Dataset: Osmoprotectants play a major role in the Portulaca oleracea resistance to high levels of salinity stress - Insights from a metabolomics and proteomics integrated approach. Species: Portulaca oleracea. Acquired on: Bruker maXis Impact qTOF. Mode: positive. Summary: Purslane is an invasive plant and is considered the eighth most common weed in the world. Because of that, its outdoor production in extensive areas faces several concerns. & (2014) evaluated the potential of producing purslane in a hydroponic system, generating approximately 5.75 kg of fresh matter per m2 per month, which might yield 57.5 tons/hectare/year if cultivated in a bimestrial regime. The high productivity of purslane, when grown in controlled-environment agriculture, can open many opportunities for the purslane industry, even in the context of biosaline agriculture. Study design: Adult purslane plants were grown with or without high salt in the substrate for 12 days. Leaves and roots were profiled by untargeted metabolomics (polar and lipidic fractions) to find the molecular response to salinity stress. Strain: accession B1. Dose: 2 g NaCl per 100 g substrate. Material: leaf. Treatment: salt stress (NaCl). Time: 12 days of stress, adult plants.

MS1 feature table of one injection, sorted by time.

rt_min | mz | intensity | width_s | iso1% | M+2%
7.02 | 1042.755 | 8.6e2 | 6 | - | -
7.03 | 836.609 | 1.0e3 | 10 | - | -
7.03 | 904.568 | 8.4e2 | 6 | - | -
7.04 | 894.315 | 8.5e2 | 24 | - | -
7.04 | 324.152 | 1.3e3 | 87 | - | -
7.05 | 1052.775 | 1.8e3 | 12 | - | -
7.05 | 587.358 | 1.4e3 | 115 | - | -
7.05 | 700.552 | 1.0e3 | 8 | - | -
7.05 | 758.557 | 1.0e3 | 20 | 116 | -
7.05 | 722.516 | 8.4e2 | 4 | - | -
7.06 | 509.847 | 9.4e2 | 16 | - | -
7.06 | 354.285 | 9.4e2 | 20 | - | -
7.06 | 903.560 | 9.0e2 | 13 | - | -
7.06 | 952.695 | 8.7e2 | 18 | - | -
7.07 | 777.897 | 1.2e3 | 20 | - | -
7.07 | 751.537 | 1.0e3 | 6 | - | -
7.07 | 430.911 | 9.6e2 | 7 | - | -
7.07 | 913.664 | 8.6e2 | 7 | - | -
7.08 | 664.468 | 8.8e2 | 3 | - | -
7.08 | 971.704 | 8.7e2 | 9 | - | -
7.09 | 1053.780 | 1.5e3 | 11 | - | -
7.09 | 758.221 | 1.3e3 | 73 | - | -
7.09 | 739.870 | 9.0e2 | 12 | - | -
7.09 | 983.705 | 8.5e2 | 10 | - | -
7.09 | 788.615 | 8.6e2 | 4 | - | -
7.10 | 1057.733 | 1.5e3 | 10 | 90 | 53
7.10 | 1073.704 | 1.3e3 | 12 | 98 | 49
7.11 | 549.407 | 1.1e3 | 20 | - | -
7.11 | 431.241 | 1.1e3 | 11 | - | -
7.12 | 719.856 | 1.0e3 | 17 | - | -
7.12 | 894.653 | 8.6e2 | 13 | - | -
7.12 | 954.684 | 8.5e2 | 23 | - | -
7.12 | 397.271 | 8.2e2 | 4 | - | -
7.13 | 344.228 | 1.2e3 | 68 | - | -
7.14 | 284.957 | 2.0e3 | 88 | - | -
7.14 | 681.495 | 1.1e3 | 6 | - | -
7.14 | 297.243 | 1.0e3 | 8 | - | -
7.14 | 874.968 | 1.0e3 | 24 | - | -
7.14 | 299.257 | 8.8e2 | 10 | - | -
7.15 | 468.390 | 1.1e3 | 17 | - | -
7.15 | 723.014 | 8.2e2 | 3 | - | -
7.17 | 457.263 | 1.1e3 | 4 | - | -
7.17 | 836.609 | 9.6e2 | 20 | - | -
7.17 | 362.865 | 8.9e2 | 5 | - | -
7.18 | 720.190 | 1.3e3 | 13 | - | -
7.18 | 1012.726 | 1.0e3 | 21 | - | -
7.19 | 664.464 | 9.6e2 | 8 | - | -
7.19 | 1071.269 | 9.0e2 | 6 | - | -
7.19 | 751.537 | 8.8e2 | 3 | - | -
7.19 | 810.079 | 9.6e2 | 15 | - | -
7.21 | 739.201 | 1.5e3 | 8 | - | -
7.21 | 827.631 | 8.8e2 | 4 | - | -
7.22 | 430.911 | 9.5e2 | 8 | - | -
7.22 | 526.432 | 8.7e2 | 9 | - | -
7.23 | 367.113 | 1.2e3 | 10 | - | -
7.23 | 520.546 | 9.6e2 | 5 | - | -
7.24 | 449.354 | 1.1e3 | 16 | - | -
7.24 | 720.527 | 9.6e2 | 4 | - | -
7.24 | 826.629 | 9.5e2 | 12 | - | -
7.25 | 913.664 | 1.1e3 | 14 | - | -
7.26 | 362.926 | 1.7e3 | 51 | - | -
7.26 | 489.806 | 1.1e3 | 7 | - | -
7.26 | 629.551 | 9.8e2 | 6 | - | -
7.27 | 904.566 | 1.6e3 | 10 | 34 | -
7.27 | 778.566 | 1.1e3 | 7 | - | -
7.27 | 925.662 | 8.1e2 | 21 | - | -
7.27 | 896.639 | 8.1e2 | 2 | - | -
7.28 | 424.897 | 1.0e3 | 50 | - | -
7.29 | 868.122 | 1.0e3 | 10 | - | -
7.29 | 642.800 | 1.0e3 | 15 | - | -
7.29 | 739.873 | 9.2e2 | 3 | - | -
7.29 | 473.829 | 9.1e2 | 20 | - | -
7.29 | 901.547 | 8.1e2 | 13 | - | -
7.29 | 486.307 | 1.1e3 | 59 | - | -
7.29 | 306.894 | 1.0e3 | 37 | - | -
7.29 | 573.522 | 9.4e2 | 10 | - | -
7.30 | 589.496 | 9.9e2 | 10 | - | -
7.30 | 635.500 | 9.2e2 | 5 | - | -
7.30 | 855.954 | 8.6e2 | 5 | - | -
7.30 | 1012.725 | 8.4e2 | 4 | - | -
7.30 | 354.285 | 8.4e2 | 8 | - | -
7.32 | 313.274 | 9.8e2 | 11 | - | -
7.32 | 720.190 | 9.2e2 | 23 | - | -
7.32 | 295.299 | 8.8e2 | 14 | - | -
7.33 | 913.326 | 9.6e2 | 3 | - | -
7.33 | 870.685 | 8.9e2 | 17 | - | -
7.34 | 923.011 | 1.2e3 | 22 | - | -
7.35 | 1071.265 | 1.0e3 | 8 | - | -
7.35 | 359.317 | 1.0e3 | 17 | - | -
7.36 | 814.633 | 9.7e2 | 14 | - | -
7.36 | 477.822 | 8.1e2 | 4 | - | -
7.37 | 345.134 | 9.4e2 | 2 | - | -
7.37 | 341.306 | 9.2e2 | 7 | - | -
7.37 | 809.579 | 8.8e2 | 6 | - | -
7.38 | 428.798 | 2.2e3 | 3 | - | -
7.38 | 503.823 | 2.1e3 | 2 | - | -
7.38 | 488.821 | 2.0e3 | 3 | - | -
7.38 | 523.864 | 1.9e3 | 3 | - | -
7.38 | 470.810 | 1.8e3 | 3 | - | -
7.38 | 322.916 | 1.7e3 | 4 | - | -
7.38 | 491.838 | 1.7e3 | 34 | - | -
7.38 | 308.898 | 1.7e3 | 3 | - | -
7.38 | 469.801 | 1.7e3 | 4 | - | -
7.38 | 527.930 | 1.6e3 | 2 | - | -
7.38 | 634.837 | 1.3e3 | 3 | - | -
7.38 | 467.801 | 1.2e3 | 2 | - | -
7.38 | 364.998 | 1.0e3 | 3 | - | -
7.38 | 330.845 | 1.0e3 | 6 | - | -
7.38 | 817.261 | 9.4e2 | 11 | - | -
7.38 | 521.771 | 8.3e2 | 3 | - | -
7.39 | 487.812 | 2.2e3 | 3 | - | -
7.39 | 337.973 | 2.2e3 | 2 | - | -
7.39 | 411.399 | 2.2e3 | 4 | - | -
7.39 | 336.931 | 1.8e3 | 2 | - | -
7.39 | 428.426 | 1.8e3 | 4 | - | -
7.39 | 505.853 | 1.3e3 | 25 | - | -
7.39 | 509.849 | 1.1e3 | 13 | - | -
7.39 | 1521.972 | 1.1e3 | 11 | - | -
7.39 | 451.791 | 1.1e3 | 2 | - | -
7.39 | 429.374 | 1.0e3 | 5 | - | -
7.39 | 751.537 | 9.4e2 | 3 | - | -
7.39 | 461.363 | 8.9e2 | 19 | - | -
7.39 | 681.494 | 8.5e2 | 9 | - | -
7.40 | 297.879 | 1.5e3 | 7 | - | -
7.41 | 388.255 | 1.3e3 | 20 | - | -
7.41 | 1042.247 | 1.1e3 | 9 | - | -
7.41 | 816.592 | 1.0e3 | 27 | - | -
7.41 | 433.380 | 9.0e2 | 14 | - | -
7.42 | 300.927 | 9.2e2 | 2 | - | -
7.42 | 780.558 | 9.1e2 | 4 | - | -
7.42 | 925.661 | 8.4e2 | 3 | - | -
7.43 | 896.644 | 8.3e2 | 11 | - | -
7.43 | 549.407 | 9.0e2 | 11 | - | -
7.44 | 664.469 | 8.3e2 | 5 | - | -
7.45 | 867.621 | 1.1e3 | 61 | 76 | -
7.45 | 926.163 | 1.0e3 | 23 | - | -
7.45 | 816.926 | 1.0e3 | 14 | - | -
7.46 | 420.390 | 1.8e3 | 12 | - | -
7.46 | 635.501 | 1.3e3 | 6 | - | -
7.46 | 933.343 | 8.6e2 | 9 | - | -
7.46 | 300.931 | 8.1e2 | 6 | - | -
7.47 | 486.307 | 1.0e3 | 22 | - | -
7.48 | 875.303 | 9.2e2 | 2 | - | -
7.48 | 313.275 | 8.8e2 | 3 | - | -
7.48 | 894.312 | 8.8e2 | 2 | - | -
7.48 | 470.333 | 1.2e3 | 71 | - | -
7.48 | 879.711 | 1.0e3 | 8 | - | -
7.48 | 492.839 | 9.4e2 | 4 | - | -
7.48 | 778.567 | 8.2e2 | 3 | - | -
7.49 | 855.956 | 1.1e3 | 11 | - | -
7.50 | 363.311 | 9.0e2 | 4 | - | -
7.50 | 879.020 | 8.5e2 | 10 | 104 | -
7.50 | 894.655 | 8.3e2 | 21 | - | -
7.51 | 481.477 | 1.9e3 | 6 | - | -
7.51 | 878.705 | 1.2e3 | 14 | - | -
7.51 | 315.155 | 1.1e3 | 10 | - | -
7.51 | 952.358 | 9.2e2 | 14 | - | -
7.52 | 398.408 | 1.0e3 | 7 | - | -
7.52 | 739.540 | 8.6e2 | 18 | - | -
7.53 | 521.469 | 1.1e3 | 8 | - | -
7.53 | 468.390 | 8.8e2 | 19 | - | -
7.53 | 537.443 | 8.9e2 | 16 | - | -
7.55 | 415.435 | 1.2e3 | 7 | - | -
7.55 | 838.599 | 1.1e3 | 35 | - | -
7.56 | 896.640 | 1.0e3 | 10 | - | -
7.56 | 772.656 | 8.6e2 | 8 | - | -
7.57 | 435.361 | 1.2e3 | 17 | - | -
7.57 | 836.274 | 9.8e2 | 16 | 81 | -
7.57 | 739.578 | 8.6e2 | 10 | - | -
7.57 | 438.380 | 8.4e2 | 19 | - | -
7.58 | 397.404 | 2.1e3 | 12 | - | -
7.58 | 338.386 | 1.4e3 | 12 | - | -
7.59 | 681.494 | 1.0e3 | 5 | - | -
7.59 | 810.081 | 8.8e2 | 17 | - | -
7.59 | 360.323 | 8.3e2 | 10 | - | -
7.59 | 549.407 | 8.1e2 | 3 | - | -
7.60 | 816.593 | 8.6e2 | 3 | - | -
7.61 | 353.266 | 1.1e3 | 16 | - | -
7.61 | 308.194 | 8.2e2 | 21 | - | -
7.62 | 661.814 | 1.0e3 | 12 | - | -
7.62 | 537.443 | 8.9e2 | 16 | - | -
7.62 | 663.522 | 8.9e2 | 5 | - | -
7.62 | 925.661 | 8.1e2 | 4 | - | -
7.63 | 817.260 | 8.6e2 | 16 | - | -
7.63 | 809.578 | 1.0e3 | 34 | - | -
7.64 | 499.488 | 9.4e2 | 13 | - | -
7.65 | 984.205 | 8.5e2 | 19 | - | -
7.67 | 640.587 | 2.1e3 | 11 | 58 | -
7.68 | 700.843 | 9.7e2 | 27 | - | -
7.68 | 526.431 | 8.1e2 | 4 | - | -
7.69 | 341.306 | 1.2e3 | 14 | - | -
7.69 | 458.265 | 1.0e3 | 4 | - | -
7.69 | 836.274 | 8.4e2 | 5 | 109 | -
7.70 | 816.589 | 8.8e2 | 4 | - | -
7.70 | 1071.768 | 8.7e2 | 4 | - | -
7.72 | 359.316 | 1.1e3 | 6 | - | -
7.72 | 897.143 | 1.1e3 | 43 | - | -
7.72 | 664.464 | 9.3e2 | 10 | - | -
7.72 | 482.406 | 8.9e2 | 15 | - | -
7.72 | 367.114 | 8.2e2 | 8 | - | -
7.73 | 758.884 | 1.3e3 | 17 | - | -
7.73 | 758.221 | 9.1e2 | 31 | - | -
7.73 | 778.566 | 9.5e2 | 12 | - | -
7.74 | 887.568 | 9.7e2 | 13 | - | -
7.75 | 300.896 | 1.2e3 | 48 | - | -
7.77 | 523.865 | 1.1e3 | 5 | - | -
7.78 | 616.539 | 9.8e2 | 9 | - | -
7.79 | 615.536 | 1.4e3 | 14 | - | -
7.79 | 816.927 | 8.8e2 | 8 | - | -
7.80 | 845.684 | 1.6e3 | 18 | - | -
7.80 | 797.914 | 9.8e2 | 16 | - | -
7.80 | 369.351 | 8.6e2 | 4 | - | -
7.81 | 468.390 | 1.0e3 | 18 | - | -
7.82 | 415.272 | 8.8e2 | 4 | - | -
7.83 | 372.320 | 1.1e3 | 85 | - | -
7.83 | 719.855 | 1.1e3 | 5 | - | -
7.83 | 345.140 | 9.9e2 | 6 | - | -
7.83 | 700.510 | 8.8e2 | 8 | - | -
7.83 | 836.274 | 9.8e2 | 14 | - | -
7.83 | 797.242 | 8.4e2 | 5 | - | -
7.83 | 875.642 | 8.2e2 | 2 | - | -
7.84 | 297.878 | 1.1e3 | 3 | - | -
7.85 | 720.190 | 1.0e3 | 25 | - | -
7.85 | 777.898 | 9.3e2 | 6 | - | -
7.86 | 839.100 | 9.7e2 | 15 | - | -
7.86 | 308.193 | 8.7e2 | 10 | - | -
7.87 | 653.490 | 1.4e3 | 10 | - | -
7.87 | 797.580 | 9.1e2 | 12 | - | -
7.88 | 345.135 | 1.0e3 | 6 | - | -
7.88 | 550.628 | 8.2e2 | 8 | - | -
7.88 | 810.079 | 9.7e2 | 8 | - | -
7.89 | 680.481 | 9.1e2 | 5 | - | -
7.89 | 299.873 | 8.6e2 | 10 | - | -
7.90 | 955.185 | 9.6e2 | 8 | - | -
7.93 | 306.894 | 9.4e2 | 13 | - | -
7.94 | 388.255 | 1.1e3 | 71 | - | -
7.94 | 874.968 | 1.0e3 | 31 | - | -
7.97 | 431.241 | 9.4e2 | 13 | - | -
7.98 | 923.011 | 1.3e3 | 84 | - | -
7.98 | 470.333 | 1.1e3 | 11 | - | -
7.98 | 353.267 | 9.6e2 | 7 | - | -
7.99 | 461.363 | 9.0e2 | 44 | - | -
7.99 | 925.663 | 8.8e2 | 11 | - | -
7.99 | 971.711 | 8.8e2 | 4 | - | -
8.00 | 339.346 | 1.1e3 | 44 | - | -
8.00 | 867.620 | 9.8e2 | 14 | 116 | -
8.01 | 836.612 | 9.0e2 | 4 | - | -
8.02 | 781.057 | 8.8e2 | 6 | - | -
8.03 | 473.829 | 1.2e3 | 21 | - | -
8.03 | 354.285 | 1.2e3 | 13 | - | -
8.03 | 430.912 | 1.2e3 | 3 | - | -
8.04 | 739.580 | 1.2e3 | 12 | - | -
8.04 | 817.262 | 1.1e3 | 4 | - | -
8.04 | 952.359 | 8.4e2 | 5 | - | -
8.05 | 642.801 | 8.5e2 | 5 | - | -
8.05 | 803.575 | 8.3e2 | 3 | - | -
8.06 | 341.306 | 8.6e2 | 6 | - | -
8.07 | 1521.972 | 1.6e3 | 5 | - | -
8.07 | 477.825 | 1.4e3 | 4 | - | -
8.07 | 493.838 | 1.2e3 | 3 | - | -
8.08 | 523.864 | 1.8e3 | 4 | 54 | -
8.08 | 294.882 | 1.3e3 | 2 | - | -
8.08 | 350.946 | 1.1e3 | 3 | - | -
8.08 | 429.373 | 1.0e3 | 7 | - | -
8.08 | 299.873 | 9.9e2 | 2 | - | -
8.08 | 983.704 | 9.6e2 | 8 | - | -
8.08 | 623.032 | 8.3e2 | 4 | - | -
8.08 | 297.879 | 2.0e3 | 4 | - | -
8.08 | 330.844 | 1.3e3 | 5 | - | -
8.08 | 521.773 | 1.3e3 | 4 | - | -
8.08 | 490.862 | 1.3e3 | 9 | - | -
8.08 | 766.647 | 9.4e2 | 2 | - | -
8.08 | 758.555 | 8.7e2 | 19 | - | -
8.08 | 647.459 | 8.2e2 | 4 | - | -
8.09 | 509.850 | 1.2e3 | 13 | - | -
8.09 | 549.407 | 1.1e3 | 26 | - | -
8.10 | 359.316 | 9.5e2 | 23 | - | -
8.12 | 855.622 | 1.0e3 | 24 | - | -
8.13 | 664.467 | 8.4e2 | 7 | - | -
8.13 | 829.651 | 1.9e3 | 14 | - | -
8.13 | 897.143 | 1.1e3 | 9 | - | -
8.13 | 984.707 | 8.4e2 | 3 | - | -
8.14 | 306.894 | 9.8e2 | 4 | - | -
8.15 | 894.315 | 9.8e2 | 11 | - | -
8.15 | 836.610 | 8.6e2 | 6 | - | -
8.16 | 362.927 | 1.6e3 | 40 | - | -
8.16 | 378.900 | 1.1e3 | 28 | - | -
8.16 | 315.157 | 8.1e2 | 3 | - | -
8.17 | 345.134 | 1.1e3 | 7 | - | -
8.17 | 780.558 | 9.3e2 | 9 | - | -
8.17 | 397.270 | 9.3e2 | 6 | - | -
8.17 | 339.346 | 8.8e2 | 7 | - | -
8.18 | 816.928 | 1.2e3 | 36 | - | -
8.18 | 778.233 | 1.1e3 | 26 | - | -
8.18 | 788.589 | 9.1e2 | 10 | - | -
8.18 | 1013.226 | 8.3e2 | 11 | - | -
8.19 | 569.430 | 1.9e3 | 14 | - | -
8.20 | 983.705 | 9.7e2 | 19 | - | -
8.20 | 681.833 | 8.6e2 | 8 | - | -
8.21 | 883.699 | 1.0e3 | 21 | - | -
8.21 | 1048.799 | 9.6e2 | 10 | - | -
8.22 | 787.585 | 9.6e2 | 10 | - | -
8.23 | 300.896 | 1.1e3 | 23 | - | -
8.23 | 719.857 | 9.6e2 | 4 | - | -
8.23 | 789.595 | 2.1e3 | 9 | - | -
8.23 | 768.665 | 1.1e3 | 13 | - | -
8.23 | 984.206 | 8.6e2 | 15 | - | -
8.24 | 810.080 | 9.0e2 | 28 | - | -
8.25 | 758.553 | 9.4e2 | 14 | - | -
8.25 | 377.328 | 9.3e2 | 4 | - | -
8.25 | 509.849 | 9.0e2 | 13 | - | -
8.26 | 955.186 | 1.0e3 | 2 | - | -
8.27 | 882.694 | 1.6e3 | 21 | - | -
8.27 | 430.913 | 1.2e3 | 13 | - | -
8.28 | 381.298 | 1.8e3 | 55 | - | -
8.28 | 874.970 | 9.7e2 | 3 | - | -
8.28 | 406.330 | 1.0e3 | 8 | - | -
8.29 | 892.676 | 1.0e3 | 22 | - | -
8.30 | 739.203 | 9.6e2 | 3 | - | -
8.30 | 664.468 | 8.1e2 | 4 | - | -
8.31 | 758.223 | 8.3e2 | 11 | - | -
8.33 | 809.578 | 1.0e3 | 10 | - | -
8.34 | 397.272 | 8.5e2 | 5 | - | -
8.35 | 482.405 | 1.2e3 | 3 | - | -
8.35 | 1013.227 | 9.7e2 | 11 | - | -
8.36 | 700.843 | 1.1e3 | 37 | - | -
8.36 | 297.878 | 1.0e3 | 12 | - | -
8.36 | 339.344 | 1.0e3 | 4 | - | -
8.36 | 354.285 | 9.4e2 | 19 | - | -
8.36 | 868.121 | 9.3e2 | 17 | - | -
8.38 | 523.864 | 1.3e3 | 26 | - | -
8.38 | 486.306 | 1.1e3 | 45 | - | -
8.38 | 781.058 | 8.2e2 | 9 | - | -
8.39 | 821.577 | 1.6e3 | 29 | - | -
8.39 | 468.390 | 8.4e2 | 29 | - | -
8.40 | 874.970 | 9.0e2 | 5 | 88 | -
8.41 | 722.515 | 1.1e3 | 4 | - | -
8.41 | 971.707 | 9.4e2 | 16 | - | -
8.42 | 896.643 | 1.2e3 | 13 | - | -
8.42 | 473.829 | 1.2e3 | 4 | - | -
8.42 | 430.914 | 8.3e2 | 5 | - | -
8.43 | 867.621 | 1.0e3 | 25 | - | -
8.44 | 308.194 | 1.1e3 | 8 | - | -
8.44 | 800.648 | 1.1e3 | 47 | - | -
8.45 | 1521.971 | 8.2e2 | 15 | - | -
8.46 | 428.447 | 1.3e3 | 15 | - | -
8.46 | 836.275 | 9.3e2 | 9 | - | -
8.46 | 371.230 | 8.2e2 | 9 | - | -
8.47 | 897.141 | 1.0e3 | 7 | - | -
8.47 | 984.205 | 9.0e2 | 6 | - | -
8.47 | 315.157 | 8.3e2 | 14 | - | -
8.48 | 359.316 | 1.2e3 | 9 | - | -
8.48 | 739.202 | 8.2e2 | 5 | 105 | -
8.48 | 353.267 | 8.1e2 | 15 | - | -
8.48 | 623.033 | 8.8e2 | 9 | - | -
8.48 | 431.243 | 8.6e2 | 18 | - | -
8.51 | 809.579 | 8.6e2 | 17 | - | -
8.53 | 838.600 | 9.6e2 | 35 | - | -
8.53 | 1521.971 | 8.2e2 | 15 | - | -
8.53 | 351.400 | 1.2e3 | 13 | - | -
8.53 | 411.421 | 1.0e3 | 5 | - | -
8.53 | 780.558 | 9.9e2 | 18 | - | -
8.53 | 797.245 | 8.8e2 | 7 | 110 | -
8.54 | 299.259 | 9.8e2 | 5 | - | -
8.55 | 372.320 | 1.3e3 | 53 | - | -
8.55 | 807.597 | 9.4e2 | 13 | - | -
8.55 | 461.362 | 9.4e2 | 9 | - | -
8.56 | 875.304 | 8.9e2 | 8 | - | -
8.56 | 360.323 | 8.7e2 | 13 | - | -
8.56 | 473.829 | 8.5e2 | 6 | - | -
8.57 | 433.403 | 1.4e3 | 16 | - | -
8.57 | 758.554 | 1.1e3 | 8 | - | -
8.57 | 839.102 | 1.1e3 | 17 | - | -
8.57 | 662.149 | 8.2e2 | 14 | - | -
8.58 | 858.695 | 1.6e3 | 19 | 74 | -
8.58 | 739.579 | 1.2e3 | 36 | - | -
8.58 | 300.896 | 1.2e3 | 37 | - | -
8.58 | 430.913 | 8.6e2 | 11 | - | -
8.60 | 438.379 | 1.0e3 | 34 | - | -
8.61 | 324.153 | 1.2e3 | 59 | - | -
8.61 | 781.060 | 9.5e2 | 12 | - | -
8.62 | 681.494 | 1.2e3 | 66 | - | -
8.62 | 719.856 | 1.1e3 | 10 | - | -
8.63 | 568.428 | 1.8e3 | 19 | - | -
8.63 | 806.596 | 1.7e3 | 18 | - | -
8.63 | 489.807 | 1.2e3 | 2 | - | -
8.63 | 509.850 | 9.9e2 | 11 | - | -
8.63 | 868.122 | 9.0e2 | 6 | - | -
8.63 | 790.620 | 1.1e3 | 12 | - | -
8.63 | 359.316 | 1.1e3 | 4 | - | -
8.64 | 785.664 | 1.1e3 | 16 | - | -
8.64 | 954.683 | 8.4e2 | 6 | - | -
8.64 | 1521.971 | 8.3e2 | 7 | - | -
8.65 | 569.432 | 1.3e3 | 23 | - | -
8.65 | 670.541 | 1.0e3 | 13 | - | -
8.66 | 700.511 | 9.1e2 | 5 | - | -
8.66 | 299.257 | 8.0e2 | 4 | - | -
8.67 | 933.011 | 1.1e3 | 7 | - | -
8.68 | 830.666 | 1.4e3 | 9 | 62 | -
8.68 | 797.580 | 1.0e3 | 8 | - | -
